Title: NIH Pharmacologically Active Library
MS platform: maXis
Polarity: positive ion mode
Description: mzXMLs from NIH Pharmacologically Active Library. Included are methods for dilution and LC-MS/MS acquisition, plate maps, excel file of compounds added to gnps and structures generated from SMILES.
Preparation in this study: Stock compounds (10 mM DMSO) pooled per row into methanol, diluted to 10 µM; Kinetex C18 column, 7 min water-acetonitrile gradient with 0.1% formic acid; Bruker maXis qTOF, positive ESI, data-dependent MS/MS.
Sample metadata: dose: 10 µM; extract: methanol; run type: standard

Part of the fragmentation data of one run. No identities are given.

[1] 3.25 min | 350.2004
66.0698|439
100.0459|449
125.0059|623
136.9830|439
143.0949|459
145.0467|582
151.9908|439
159.0722|857
222.1174|459
239.0914|1000

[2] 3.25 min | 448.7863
58.9211|656
99.0391|489
102.0929|511
116.1068|589
123.1143|1000
159.0697|522
203.1077|556
216.1192|889
319.8796|678
322.9555|544

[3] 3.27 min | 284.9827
117.0556|288
122.0171|272
130.0643|332
149.0287|472
168.9629|281
170.9635|396
202.9348|247
255.9767|1000
257.9763|406
282.9879|420

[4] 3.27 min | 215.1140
130.0639|402
131.0737|562
171.0927|961
172.0958|1000
173.0983|340
174.0918|430
185.0731|309
199.0934|305
200.0914|406
215.1157|848

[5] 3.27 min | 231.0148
91.0520|444
123.9888|427
126.0183|470
127.0392|504
135.0194|402
160.0831|419
164.1122|504
171.9677|1000
173.9727|547
190.9965|393

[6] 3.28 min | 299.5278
116.1131|485
123.1194|485
130.0632|417
134.0152|398
145.0487|437
159.0698|660
161.1349|553
163.1498|417
202.1091|1000
216.1278|408

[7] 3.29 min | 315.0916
208.0742|179
210.0892|204
226.0837|423
236.0674|199
239.0786|290
252.0623|142
254.0819|392
268.0952|318
270.0744|1000
271.0796|213

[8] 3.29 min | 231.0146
108.9877|146
135.9977|248
144.9520|270
145.9645|237
153.0164|229
163.9991|314
171.9690|1000
172.9665|388
173.9693|703
215.9906|314

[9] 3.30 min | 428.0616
137.0133|533
145.0537|720
152.9981|561
162.0507|636
166.0685|542
193.0146|533
194.0258|570
285.0634|776
296.9989|738
346.1542|1000

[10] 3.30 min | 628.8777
102.9675|297
231.0299|378
280.9733|459
282.9750|512
286.9854|297
362.9264|756
364.9218|1000
366.9186|465
374.9128|390
626.8841|331

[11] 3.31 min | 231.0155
99.0094|154
100.0164|442
108.9829|167
135.9937|90
136.0249|92
153.0220|114
156.0791|92
171.9701|1000
173.9679|470
213.9941|110

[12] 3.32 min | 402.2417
155.0860|366
162.0974|390
174.0967|366
185.1200|366
205.1370|1000
210.1317|382
219.1455|610
233.1704|398
253.1672|358
272.9033|366
